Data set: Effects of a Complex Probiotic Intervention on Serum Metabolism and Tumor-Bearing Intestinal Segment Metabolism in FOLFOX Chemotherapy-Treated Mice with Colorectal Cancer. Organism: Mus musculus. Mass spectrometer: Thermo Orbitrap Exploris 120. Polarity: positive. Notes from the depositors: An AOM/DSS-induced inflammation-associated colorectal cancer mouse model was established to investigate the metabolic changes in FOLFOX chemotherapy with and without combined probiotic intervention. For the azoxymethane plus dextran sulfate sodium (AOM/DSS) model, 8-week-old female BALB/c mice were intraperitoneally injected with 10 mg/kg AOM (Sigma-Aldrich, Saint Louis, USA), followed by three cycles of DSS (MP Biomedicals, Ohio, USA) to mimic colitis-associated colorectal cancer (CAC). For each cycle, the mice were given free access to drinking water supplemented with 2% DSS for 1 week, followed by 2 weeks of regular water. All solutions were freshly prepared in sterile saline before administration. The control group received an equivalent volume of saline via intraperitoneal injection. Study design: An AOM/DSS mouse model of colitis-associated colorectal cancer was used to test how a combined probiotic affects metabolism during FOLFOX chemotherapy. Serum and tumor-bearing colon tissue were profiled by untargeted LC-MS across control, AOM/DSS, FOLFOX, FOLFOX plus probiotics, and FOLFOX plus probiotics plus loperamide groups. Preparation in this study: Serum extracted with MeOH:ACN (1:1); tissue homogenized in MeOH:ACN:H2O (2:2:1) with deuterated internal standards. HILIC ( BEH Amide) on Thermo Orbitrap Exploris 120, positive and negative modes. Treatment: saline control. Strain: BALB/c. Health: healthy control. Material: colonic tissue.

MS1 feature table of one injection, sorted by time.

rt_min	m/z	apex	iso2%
1.97	120.591	1.7e6	-
1.97	556.361	1.0e6	-
1.98	959.682	1.5e6	-
1.98	448.317	1.4e6	-
1.99	929.634	1.3e6	-
1.99	452.277	1.1e6	-
2.00	919.652	3.1e6	-
2.00	538.386	2.4e6	-
2.00	412.305	2.3e6	-
2.00	288.216	1.5e6	-
2.00	903.618	1.4e6	-
2.00	917.634	7.3e5	-
2.00	216.063	6.8e5	-
2.00	927.616	4.5e5	-
2.00	732.392	3.3e5	-
2.00	170.117	2.7e5	-
2.01	907.648	2.9e6	-
2.01	554.417	2.2e6	-
2.01	422.303	2.1e6	-
2.01	462.333	2.0e6	-
2.01	474.297	1.1e6	-
2.01	397.270	8.6e5	-
2.01	486.293	8.5e5	-
2.01	891.619	5.2e5	-
2.02	552.401	1.4e6	-
2.02	877.603	1.1e6	-
2.02	901.601	8.8e5	-
2.02	532.308	8.0e5	-
2.02	730.375	6.2e5	-
2.02	455.374	6.0e5	-
2.02	782.568	2.3e5	-
2.02	137.038	2.3e5	-
2.02	289.150	2.1e5	-
2.03	127.098	1.0e6	-
2.03	198.062	9.7e5	-
2.03	538.350	8.0e5	-
2.03	534.319	6.5e5	-
2.03	500.250	5.4e5	-
2.03	536.335	5.1e5	-
2.03	120.102	4.8e5	-
2.03	342.238	4.6e5	-
2.03	484.277	4.0e5	-
2.03	402.206	3.1e5	-
2.03	199.999	3.1e5	-
2.03	317.211	2.4e5	-
2.03	181.133	2.3e5	-
2.03	156.132	2.1e5	-
2.03	461.283	2.1e5	-
2.03	98.975	2.0e5	-
2.04	510.355	2.5e6	-
2.04	575.124	1.9e6	-
2.04	332.217	1.2e6	-
2.04	380.131	8.0e5	-
2.04	314.146	8.0e5	-
2.04	393.224	6.9e5	-
2.04	448.280	6.8e5	-
2.04	548.369	6.6e5	-
2.04	286.201	6.3e5	-
2.04	536.372	5.5e5	-
2.04	327.141	4.3e5	-
2.04	335.222	4.1e5	-
2.04	382.147	3.8e5	-
2.04	199.001	3.7e5	-
2.04	560.153	3.7e5	-
2.04	158.012	3.4e5	-
2.04	186.112	3.4e5	-
2.04	357.188	3.3e5	-
2.04	111.091	3.2e5	-
2.04	532.338	2.8e5	-
2.04	196.080	2.6e5	-
2.04	104.992	2.6e5	-
2.04	481.314	2.1e5	-
2.05	434.264	8.3e5	-
2.05	128.143	7.4e5	-
2.05	374.290	5.9e5	-
2.05	107.049	5.6e5	-
2.05	534.353	4.7e5	-
2.05	172.083	3.6e5	-
2.05	102.102	3.4e5	-
2.05	404.142	2.8e5	-
2.05	258.108	2.7e5	-
2.05	672.408	2.5e5	-
2.05	294.090	1.8e5	-
2.06	155.129	2.4e6	-
2.06	114.066	1.9e6	-
2.06	522.355	1.7e6	-
2.06	120.055	1.3e6	-
2.06	97.076	6.5e5	-
2.06	540.366	4.3e5	-
2.06	382.258	2.3e5	-
2.06	184.144	2.3e5	-
2.06	100.112	2.2e5	-
2.06	174.102	2.2e5	-
2.06	168.065	1.9e5	-
2.08	166.086	5.8e5	-
2.08	118.032	5.1e5	-
2.08	70.029	3.6e5	-
2.08	376.047	3.3e5	-
2.08	113.071	2.6e5	-
2.08	510.319	2.6e5	-
